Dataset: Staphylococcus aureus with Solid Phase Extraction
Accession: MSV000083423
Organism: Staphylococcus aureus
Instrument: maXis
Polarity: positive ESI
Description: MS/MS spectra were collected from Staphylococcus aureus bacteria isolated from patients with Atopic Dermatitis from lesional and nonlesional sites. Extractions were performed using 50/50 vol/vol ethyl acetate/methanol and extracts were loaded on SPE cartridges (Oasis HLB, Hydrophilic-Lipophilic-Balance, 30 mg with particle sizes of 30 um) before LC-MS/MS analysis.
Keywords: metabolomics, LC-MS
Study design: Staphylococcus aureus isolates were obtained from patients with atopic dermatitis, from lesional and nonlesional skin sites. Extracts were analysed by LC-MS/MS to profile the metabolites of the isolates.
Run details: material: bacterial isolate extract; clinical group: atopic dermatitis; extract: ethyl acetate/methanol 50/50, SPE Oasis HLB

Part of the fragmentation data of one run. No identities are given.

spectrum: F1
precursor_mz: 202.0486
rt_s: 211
x: [115.981, 159.968, 202.051]
height: [138, 120, 999]

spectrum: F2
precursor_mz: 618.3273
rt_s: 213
x: [136.076, 185.161, 213.160, 217.130, 229.156, 230.114, 230.157, 231.117, 235.134, 245.127, 255.111, 263.136, 283.104, 329.956, 359.198, 366.227, 376.220, 377.216, 380.160, 393.185, 475.988, 527.302, 540.013, 594.320, 603.326, 616.305, 616.346, 618.327]
height: [146, 472, 743, 297, 411, 999, 122, 230, 138, 185, 142, 129, 135, 130, 107, 131, 380, 142, 110, 240, 122, 129, 168, 139, 248, 327, 125, 233]

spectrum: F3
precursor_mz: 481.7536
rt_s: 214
x: [120.081, 121.083, 171.114, 172.116, 199.107, 217.134, 218.142, 219.151, 223.107, 224.111, 227.100, 229.158, 245.126, 246.134, 247.147, 268.165, 288.174, 298.147, 326.171, 369.216, 387.237, 388.233, 415.239, 445.231, 451.154, 471.229, 472.227, 473.246]
height: [999, 155, 318, 50, 116, 150, 42, 39, 924, 100, 375, 53, 215, 70, 61, 86, 57, 50, 221, 60, 125, 46, 159, 45, 45, 94, 41, 46]

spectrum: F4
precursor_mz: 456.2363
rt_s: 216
x: [136.077, 137.075, 169.092, 193.011, 195.070, 198.049, 229.149, 235.142, 236.146, 240.173, 244.128, 246.120, 252.138, 262.963, 263.138, 263.884, 264.138, 270.139, 285.115, 290.116, 292.124, 293.131, 304.158, 309.083, 392.196, 400.215, 405.205, 439.203]
height: [507, 76, 47, 52, 116, 46, 70, 999, 121, 46, 56, 54, 45, 41, 853, 41, 79, 44, 74, 45, 58, 119, 52, 51, 62, 41, 94, 158]

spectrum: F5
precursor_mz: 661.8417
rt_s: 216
x: [173.130, 174.136, 198.163, 201.126, 202.132, 215.123, 217.134, 230.114, 231.117, 244.130, 245.121, 255.175, 296.137, 300.192, 359.211, 364.180, 373.216, 436.235, 440.237, 463.225, 463.262, 501.248, 527.294, 536.253, 570.325, 594.332, 603.337, 616.309]
height: [542, 177, 131, 669, 151, 136, 151, 999, 279, 474, 228, 139, 122, 488, 121, 138, 161, 131, 126, 122, 336, 121, 122, 129, 121, 172, 292, 156]

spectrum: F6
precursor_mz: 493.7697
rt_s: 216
x: [116.047, 116.070, 117.074, 118.075, 136.079, 155.081, 167.116, 171.150, 183.149, 217.131, 229.154, 235.141, 236.145, 245.130, 246.134, 252.141, 263.142, 278.150, 302.139, 326.211, 337.217, 344.203, 360.194, 366.214, 383.238, 399.196, 480.278, 481.295]
height: [58, 999, 48, 125, 94, 52, 52, 61, 194, 92, 67, 235, 55, 131, 54, 56, 229, 61, 60, 56, 123, 51, 84, 89, 67, 130, 102, 102]

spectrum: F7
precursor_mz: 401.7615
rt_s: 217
x: [110.073, 159.987, 166.064, 183.151, 200.139, 206.128, 229.156, 230.155, 230.924, 234.122, 244.120, 251.151, 252.153, 261.142, 263.144, 273.108, 279.210, 280.139, 324.207, 334.182, 342.244, 348.198, 351.178, 357.228, 376.201, 385.277]
height: [80, 83, 179, 115, 48, 99, 999, 86, 25, 54, 55, 596, 54, 49, 43, 108, 65, 62, 55, 86, 66, 111, 45, 72, 142, 51]

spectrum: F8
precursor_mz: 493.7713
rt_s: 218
x: [116.045, 116.070, 120.076, 155.083, 171.079, 197.126, 217.136, 229.156, 235.104, 235.142, 245.131, 246.125, 263.140, 264.146, 287.181, 326.210, 337.231, 338.147, 338.225, 362.205, 365.219, 366.223, 372.207, 388.196, 400.208, 417.208, 480.291, 481.269]
height: [64, 999, 53, 50, 51, 51, 194, 57, 52, 141, 167, 52, 178, 115, 51, 50, 173, 49, 83, 67, 158, 69, 84, 61, 99, 57, 106, 52]

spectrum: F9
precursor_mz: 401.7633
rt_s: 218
x: [86.090, 87.105, 110.070, 164.983, 166.062, 167.157, 183.149, 205.135, 219.267, 229.156, 233.136, 234.121, 235.134, 237.133, 246.193, 251.141, 252.146, 255.183, 261.133, 263.132, 362.187, 363.199, 364.222, 375.202, 376.203, 396.011, 399.219, 400.255]
height: [186, 153, 332, 91, 78, 89, 137, 120, 93, 999, 86, 202, 109, 100, 78, 159, 151, 118, 91, 78, 106, 82, 193, 100, 131, 89, 117, 86]

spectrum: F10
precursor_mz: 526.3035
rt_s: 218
x: [116.074, 158.093, 167.118, 169.108, 171.090, 172.087, 185.164, 215.139, 226.119, 227.148, 229.154, 230.159, 235.144, 245.085, 263.143, 278.147, 296.142, 312.175, 385.232, 391.234, 395.231, 396.234, 413.213, 416.232, 426.207, 439.190, 442.274, 526.302]
height: [149, 261, 125, 139, 722, 175, 233, 222, 141, 277, 330, 188, 146, 141, 306, 141, 120, 261, 115, 131, 228, 167, 264, 149, 152, 118, 369, 999]

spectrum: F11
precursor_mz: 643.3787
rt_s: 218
x: [86.096, 178.137, 183.148, 199.113, 211.145, 217.131, 228.142, 231.123, 244.119, 245.136, 254.151, 281.156, 305.095, 326.235, 329.185, 339.222, 342.240, 343.232, 343.266, 376.194, 419.159, 455.267, 490.311, 627.329, 641.148, 641.328, 641.403, 643.380]
height: [255, 366, 620, 199, 340, 173, 202, 180, 327, 313, 235, 170, 176, 166, 183, 238, 431, 327, 193, 166, 173, 245, 242, 238, 225, 189, 323, 999]

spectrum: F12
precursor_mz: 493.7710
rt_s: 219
x: [116.068, 117.074, 136.081, 147.116, 183.150, 215.145, 217.142, 227.095, 230.147, 235.148, 236.151, 246.136, 249.123, 252.138, 263.134, 273.127, 284.140, 310.044, 342.181, 349.200, 365.218, 367.231, 399.180, 399.205, 417.220, 423.218, 427.275, 481.283]
height: [999, 199, 138, 122, 271, 177, 172, 136, 119, 130, 340, 147, 119, 451, 354, 125, 133, 130, 147, 202, 152, 144, 136, 160, 147, 152, 149, 125]

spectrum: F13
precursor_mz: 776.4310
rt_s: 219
x: [116.070, 183.152, 197.137, 227.113, 244.129, 245.114, 251.050, 252.139, 268.204, 270.108, 286.124, 291.158, 296.155, 296.194, 298.182, 331.167, 331.192, 342.183, 373.170, 385.202, 409.201, 409.282, 583.281, 626.362, 627.355, 700.411, 725.411, 726.423]
height: [87, 112, 84, 80, 173, 999, 89, 117, 117, 91, 121, 96, 87, 202, 112, 102, 130, 120, 152, 84, 120, 82, 96, 133, 91, 104, 454, 263]

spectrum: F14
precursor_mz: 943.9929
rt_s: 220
x: [217.136, 244.138, 279.149, 280.161, 298.147, 301.128, 304.173, 318.183, 324.089, 330.139, 343.207, 366.150, 385.131, 436.192, 440.252, 472.292, 500.181, 528.294, 583.345, 601.278, 653.309, 681.097, 731.371, 757.283, 777.730, 801.423, 811.372, 943.990]
height: [86, 70, 97, 127, 86, 98, 88, 98, 68, 86, 72, 93, 91, 88, 141, 118, 70, 75, 86, 84, 72, 90, 86, 90, 120, 84, 104, 999]

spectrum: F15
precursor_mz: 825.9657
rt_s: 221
x: [165.072, 230.174, 245.892, 246.894, 250.940, 286.174, 299.905, 326.209, 353.924, 375.141, 409.681, 449.911, 456.198, 465.293, 469.921, 472.264, 523.947, 530.273, 575.277, 581.926, 583.941, 603.185, 644.039, 695.728, 712.955, 763.836, 815.975, 825.965]
height: [83, 75, 106, 79, 80, 70, 100, 87, 80, 75, 87, 77, 129, 85, 148, 75, 75, 83, 87, 92, 146, 73, 109, 70, 75, 86, 86, 999]

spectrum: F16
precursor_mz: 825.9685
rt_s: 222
x: [129.061, 178.043, 243.890, 247.887, 252.938, 263.901, 266.889, 326.228, 342.074, 348.158, 358.891, 386.709, 403.187, 407.903, 435.193, 443.164, 449.908, 476.227, 545.961, 561.255, 563.976, 577.971, 581.925, 584.921, 695.947, 731.951, 791.372, 825.966]
height: [105, 105, 81, 88, 85, 120, 112, 107, 118, 86, 107, 96, 142, 95, 85, 112, 107, 122, 95, 90, 110, 103, 139, 101, 145, 100, 85, 999]

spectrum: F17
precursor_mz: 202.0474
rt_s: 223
x: [153.960, 178.975, 202.047]
height: [141, 146, 999]

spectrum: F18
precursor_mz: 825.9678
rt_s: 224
x: [171.115, 181.093, 197.127, 199.099, 244.101, 253.128, 259.072, 288.173, 299.922, 321.095, 327.162, 337.895, 348.181, 382.154, 413.230, 468.316, 513.080, 565.971, 581.926, 582.916, 583.913, 683.903, 693.945, 713.397, 745.410, 791.335, 824.237, 825.964]
height: [78, 78, 78, 94, 109, 84, 103, 70, 75, 72, 103, 113, 91, 100, 91, 82, 79, 73, 90, 79, 72, 82, 233, 94, 94, 183, 72, 999]

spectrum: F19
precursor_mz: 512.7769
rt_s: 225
x: [86.092, 136.078, 167.066, 185.114, 185.163, 186.167, 213.159, 235.154, 244.137, 292.128, 303.999, 326.202, 331.202, 345.855, 352.117, 354.187, 376.223, 383.223, 383.246, 405.199, 423.312, 439.209, 444.996, 464.034, 465.175, 483.202, 508.244, 511.268]
height: [120, 101, 125, 95, 984, 103, 999, 202, 90, 284, 84, 103, 166, 93, 84, 116, 327, 172, 108, 189, 93, 84, 116, 92, 92, 131, 90, 114]

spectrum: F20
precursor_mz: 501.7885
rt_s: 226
x: [91.901, 116.073, 122.099, 155.092, 185.165, 200.144, 213.162, 215.150, 217.127, 229.155, 230.159, 233.119, 245.136, 261.119, 268.162, 274.159, 286.174, 360.209, 376.187, 376.227, 383.229, 384.251, 385.243, 388.180, 393.006, 399.210, 408.195, 409.205]
height: [49, 42, 56, 41, 171, 42, 197, 59, 61, 999, 52, 61, 156, 50, 40, 39, 76, 41, 45, 105, 307, 45, 48, 47, 56, 64, 44, 43]

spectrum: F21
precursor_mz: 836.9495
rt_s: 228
x: [169.139, 199.097, 213.084, 226.120, 227.115, 230.065, 230.113, 281.171, 296.189, 297.207, 317.160, 331.156, 334.115, 344.181, 428.222, 449.270, 463.252, 486.271, 504.201, 519.262, 526.309, 626.364, 664.376, 725.402, 725.428, 726.412, 787.380, 836.946]
height: [483, 339, 285, 289, 264, 264, 999, 264, 388, 314, 277, 603, 260, 979, 318, 260, 367, 355, 260, 438, 285, 301, 264, 644, 838, 458, 277, 512]

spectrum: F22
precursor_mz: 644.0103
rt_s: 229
x: [116.072, 159.088, 171.079, 181.136, 185.128, 208.098, 214.123, 223.144, 229.154, 230.132, 236.031, 244.137, 263.143, 268.029, 296.169, 302.153, 302.183, 325.172, 332.171, 348.176, 420.207, 440.273, 469.270, 544.172, 545.789, 618.194, 620.027, 644.001]
height: [354, 164, 200, 183, 167, 164, 144, 128, 246, 216, 160, 301, 187, 128, 183, 350, 220, 210, 170, 134, 170, 167, 141, 154, 174, 167, 147, 999]

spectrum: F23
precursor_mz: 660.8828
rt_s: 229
x: [169.133, 183.114, 195.113, 197.131, 199.107, 227.101, 228.104, 229.121, 245.125, 247.129, 296.198, 342.181, 343.182, 344.181, 345.183, 358.208, 367.271, 395.265, 396.269, 427.268, 454.230, 455.263, 472.242, 473.238, 492.318, 555.337, 583.322, 585.324]
height: [122, 34, 36, 147, 114, 294, 34, 79, 136, 54, 191, 114, 57, 999, 154, 36, 41, 353, 64, 56, 36, 90, 64, 41, 61, 45, 109, 66]

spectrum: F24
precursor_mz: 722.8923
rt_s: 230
x: [84.046, 171.114, 183.120, 198.126, 228.095, 230.114, 233.157, 244.128, 267.138, 268.197, 281.226, 283.102, 296.194, 298.171, 299.200, 331.205, 344.185, 345.185, 420.221, 455.895, 469.341, 494.230, 496.323, 508.243, 508.317, 720.453, 721.356, 722.885]
height: [265, 362, 314, 246, 299, 362, 333, 666, 256, 261, 405, 246, 290, 333, 251, 333, 999, 246, 376, 261, 251, 574, 714, 251, 309, 550, 362, 319]

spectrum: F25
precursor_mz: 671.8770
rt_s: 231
x: [169.133, 170.134, 173.078, 173.097, 197.126, 217.132, 222.122, 229.119, 230.114, 245.120, 249.087, 268.201, 269.076, 280.134, 296.187, 297.224, 318.122, 345.177, 345.205, 395.266, 396.284, 462.234, 477.263, 478.281, 492.307, 537.336, 548.227, 609.342]
height: [983, 205, 170, 225, 606, 152, 136, 170, 157, 202, 168, 139, 129, 139, 999, 165, 210, 144, 181, 349, 223, 163, 131, 249, 131, 131, 160, 165]

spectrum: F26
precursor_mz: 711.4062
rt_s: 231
x: [110.064, 155.064, 163.068, 199.105, 227.097, 229.123, 242.154, 245.105, 252.169, 263.150, 294.086, 296.188, 299.189, 312.072, 333.156, 344.179, 345.194, 366.216, 369.255, 397.255, 398.248, 454.240, 456.219, 487.260, 489.699, 496.314, 594.836, 709.261]
height: [362, 234, 243, 261, 330, 284, 247, 358, 293, 293, 229, 257, 454, 247, 211, 999, 238, 211, 225, 403, 252, 247, 220, 225, 229, 367, 220, 280]

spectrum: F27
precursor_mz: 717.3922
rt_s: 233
x: [169.134, 185.173, 195.081, 197.124, 199.121, 245.112, 246.116, 294.179, 310.137, 316.218, 324.216, 353.192, 358.213, 360.202, 380.927, 381.208, 409.209, 410.214, 452.221, 455.266, 462.278, 508.282, 555.304, 555.346, 583.319, 607.341, 608.344, 682.398]
height: [192, 163, 118, 277, 171, 999, 235, 124, 155, 149, 130, 136, 130, 157, 126, 151, 359, 140, 208, 206, 138, 196, 140, 120, 584, 630, 281, 145]

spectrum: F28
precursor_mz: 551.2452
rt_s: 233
x: [115.955, 191.079, 200.151, 224.097, 246.126, 247.120, 251.130, 252.159, 277.093, 290.929, 295.099, 305.086, 306.092, 326.203, 337.236, 341.105, 359.926, 360.186, 375.117, 382.249, 385.924, 420.148, 437.183, 438.161, 443.176, 476.264, 533.257, 551.246]
height: [96, 61, 57, 66, 82, 58, 68, 77, 50, 54, 87, 57, 114, 93, 66, 70, 61, 77, 56, 54, 72, 61, 69, 167, 55, 51, 185, 999]

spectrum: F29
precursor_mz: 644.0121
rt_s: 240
x: [118.090, 169.136, 185.085, 189.052, 217.114, 244.109, 245.119, 265.137, 300.171, 330.189, 336.031, 340.220, 341.105, 344.182, 352.199, 353.059, 365.216, 428.194, 459.255, 469.173, 499.173, 525.018, 583.311, 599.952, 603.032, 611.826, 620.888, 644.007]
height: [269, 242, 273, 215, 94, 224, 161, 157, 134, 215, 220, 112, 215, 372, 206, 134, 215, 175, 125, 197, 202, 224, 233, 152, 112, 130, 130, 999]

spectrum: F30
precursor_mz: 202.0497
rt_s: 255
x: [116.030, 129.132, 144.000, 175.079, 196.978, 202.050]
height: [141, 109, 114, 151, 131, 999]

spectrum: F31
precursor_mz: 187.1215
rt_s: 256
x: [101.062, 107.055, 163.124, 163.913, 187.121]
height: [131, 141, 40, 59, 999]

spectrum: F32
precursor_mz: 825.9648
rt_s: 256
x: [191.097, 197.121, 215.142, 226.883, 237.958, 245.898, 246.927, 247.893, 344.135, 349.949, 351.982, 368.116, 377.929, 410.156, 417.000, 463.149, 467.926, 468.915, 492.936, 576.726, 581.931, 582.976, 615.011, 629.770, 658.004, 693.807, 693.928, 825.975]
height: [72, 83, 84, 87, 74, 95, 74, 131, 89, 91, 66, 67, 76, 67, 91, 80, 69, 106, 67, 83, 162, 72, 74, 92, 85, 80, 80, 999]

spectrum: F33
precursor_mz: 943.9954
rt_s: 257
x: [197.091, 200.100, 217.102, 243.296, 298.172, 322.980, 340.163, 353.097, 392.722, 449.752, 453.230, 473.078, 504.989, 524.476, 550.167, 558.293, 565.977, 583.311, 645.023, 740.323, 754.345, 799.399, 849.749, 850.427, 885.183, 922.012, 927.509, 943.986]
height: [89, 60, 70, 65, 94, 60, 94, 72, 45, 94, 77, 74, 92, 33, 64, 33, 38, 87, 115, 77, 37, 69, 49, 44, 67, 55, 40, 999]

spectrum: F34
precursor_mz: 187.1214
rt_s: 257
x: [131.115, 163.007, 181.129, 187.121]
height: [114, 161, 94, 999]

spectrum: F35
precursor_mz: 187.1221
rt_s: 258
x: [103.077, 163.116, 176.064, 187.120]
height: [142, 188, 216, 999]

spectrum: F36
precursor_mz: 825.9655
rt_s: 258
x: [223.891, 230.125, 245.883, 263.896, 263.918, 266.882, 272.952, 293.895, 301.059, 302.136, 328.985, 336.884, 338.862, 339.869, 344.195, 357.900, 431.938, 464.992, 470.916, 473.257, 473.943, 578.689, 581.918, 643.995, 693.938, 768.214, 823.035, 825.961]
height: [98, 79, 302, 85, 137, 141, 88, 101, 92, 118, 86, 98, 94, 135, 131, 128, 71, 86, 150, 73, 73, 105, 77, 79, 227, 116, 116, 999]

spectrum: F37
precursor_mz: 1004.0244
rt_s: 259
x: [82.944, 212.136, 229.155, 263.142, 284.873, 381.191, 494.803, 496.921, 497.076, 497.107, 500.289, 507.274, 625.312, 627.258, 645.943, 749.041, 808.474, 827.428, 833.212, 888.417, 898.715, 943.928, 943.992, 944.166, 944.928, 945.029, 984.485, 1002.007]
height: [197, 256, 344, 155, 227, 76, 126, 227, 151, 147, 143, 151, 185, 294, 151, 210, 172, 88, 101, 139, 109, 403, 999, 218, 126, 306, 344, 113]

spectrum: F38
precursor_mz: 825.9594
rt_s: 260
x: [113.058, 173.069, 199.108, 254.951, 263.890, 266.879, 296.945, 314.181, 344.180, 355.905, 362.931, 369.164, 374.064, 527.103, 543.026, 563.944, 581.277, 581.945, 582.937, 622.282, 677.009, 693.669, 693.885, 695.943, 711.931, 734.459, 761.265, 825.971]
height: [68, 45, 48, 51, 42, 43, 43, 59, 50, 71, 43, 70, 42, 46, 52, 58, 52, 41, 39, 53, 40, 42, 39, 57, 62, 40, 41, 999]

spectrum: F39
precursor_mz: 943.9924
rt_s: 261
x: [213.116, 239.894, 246.113, 349.155, 359.218, 482.192, 486.329, 527.924, 584.523, 590.049, 595.187, 597.360, 603.425, 621.101, 878.488, 885.418, 943.992]
height: [79, 39, 39, 22, 115, 91, 58, 61, 27, 60, 76, 22, 61, 19, 60, 30, 999]

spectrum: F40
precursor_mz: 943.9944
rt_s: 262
x: [213.108, 249.148, 284.124, 339.812, 512.036, 550.303, 551.344, 563.189, 605.028, 616.961, 624.184, 649.615, 666.326, 702.389, 707.308, 715.225, 789.968, 790.323, 812.824, 883.427, 943.998]
height: [107, 51, 56, 76, 59, 45, 61, 70, 20, 65, 72, 25, 45, 32, 28, 62, 27, 41, 39, 77, 999]

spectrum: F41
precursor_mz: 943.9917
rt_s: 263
x: [116.064, 306.949, 361.176, 375.822, 395.139, 436.828, 456.036, 533.214, 575.727, 657.981, 668.723, 686.940, 720.369, 758.982, 764.878, 941.529, 943.995]
height: [171, 116, 74, 110, 162, 138, 176, 157, 50, 110, 99, 96, 151, 72, 88, 113, 999]

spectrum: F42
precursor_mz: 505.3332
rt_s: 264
x: [125.982, 128.954, 164.923, 256.878, 260.024, 291.141, 331.116, 332.224, 338.001, 406.200, 406.872, 414.013, 466.836, 500.155, 505.337]
height: [27, 101, 54, 27, 32, 93, 47, 88, 65, 80, 24, 57, 28, 32, 999]

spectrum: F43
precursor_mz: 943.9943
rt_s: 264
x: [133.047, 141.056, 205.113, 231.123, 244.135, 286.165, 295.194, 323.165, 334.826, 420.189, 440.810, 454.917, 462.204, 495.250, 529.256, 531.186, 548.967, 571.237, 617.169, 643.226, 657.751, 663.131, 691.306, 764.076, 790.070, 791.010, 809.445, 944.003]
height: [115, 146, 196, 77, 61, 65, 123, 53, 91, 77, 81, 97, 57, 83, 71, 65, 67, 115, 81, 87, 79, 73, 111, 69, 111, 115, 71, 999]

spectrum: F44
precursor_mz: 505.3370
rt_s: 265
x: [116.075, 175.032, 310.244, 331.210, 333.118, 502.393, 505.337]
height: [63, 43, 79, 73, 123, 61, 999]

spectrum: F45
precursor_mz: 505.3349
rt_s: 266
x: [154.966, 326.217, 427.231, 438.086, 505.339]
height: [45, 154, 86, 71, 999]

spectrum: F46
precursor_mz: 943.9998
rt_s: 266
x: [158.055, 195.076, 209.110, 245.107, 368.176, 400.266, 489.114, 494.163, 498.077, 585.764, 620.897, 644.017, 652.761, 730.936, 790.084, 792.958, 808.317, 826.186, 827.024, 837.849, 866.283, 893.889, 896.838, 904.836, 911.901, 916.505, 926.093, 941.455]
height: [999, 739, 507, 782, 435, 463, 550, 463, 782, 406, 492, 492, 507, 420, 507, 507, 782, 376, 956, 420, 521, 492, 623, 463, 565, 420, 579, 536]

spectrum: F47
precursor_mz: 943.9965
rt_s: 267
x: [189.020, 205.102, 255.136, 264.909, 279.245, 294.770, 304.114, 357.881, 358.270, 367.674, 506.235, 524.237, 534.754, 605.781, 652.283, 671.842, 707.937, 900.237, 941.465, 943.991]
height: [74, 60, 86, 101, 29, 53, 39, 66, 103, 49, 80, 80, 51, 49, 99, 76, 86, 53, 58, 999]

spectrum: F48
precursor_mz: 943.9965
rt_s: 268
x: [171.067, 229.103, 253.164, 323.178, 340.181, 364.236, 414.280, 547.674, 616.740, 622.912, 635.399, 661.063, 671.534, 679.017, 714.233, 752.970, 888.203, 901.993, 933.558, 943.987]
height: [79, 72, 61, 28, 70, 64, 105, 19, 19, 43, 31, 63, 28, 51, 28, 45, 25, 30, 34, 999]

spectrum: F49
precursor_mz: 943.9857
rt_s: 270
x: [97.988, 198.860, 199.099, 204.098, 205.107, 208.116, 229.144, 340.207, 392.234, 398.764, 421.215, 451.250, 492.788, 507.179, 584.155, 587.199, 638.357, 660.202, 700.902, 735.413, 785.862, 816.831, 859.333, 886.902, 888.292, 942.347, 943.997]
height: [68, 56, 27, 56, 50, 59, 41, 34, 45, 45, 88, 31, 56, 50, 53, 38, 99, 30, 45, 29, 46, 60, 37, 45, 46, 46, 999]

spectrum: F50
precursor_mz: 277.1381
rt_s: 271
x: [120.081, 169.071, 173.115, 177.114, 205.128, 207.124, 209.001, 233.117, 237.008, 248.010, 250.932, 277.140]
height: [230, 158, 276, 158, 307, 330, 181, 54, 298, 203, 303, 999]

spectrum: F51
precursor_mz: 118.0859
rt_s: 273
x: [118.083]
height: [999]
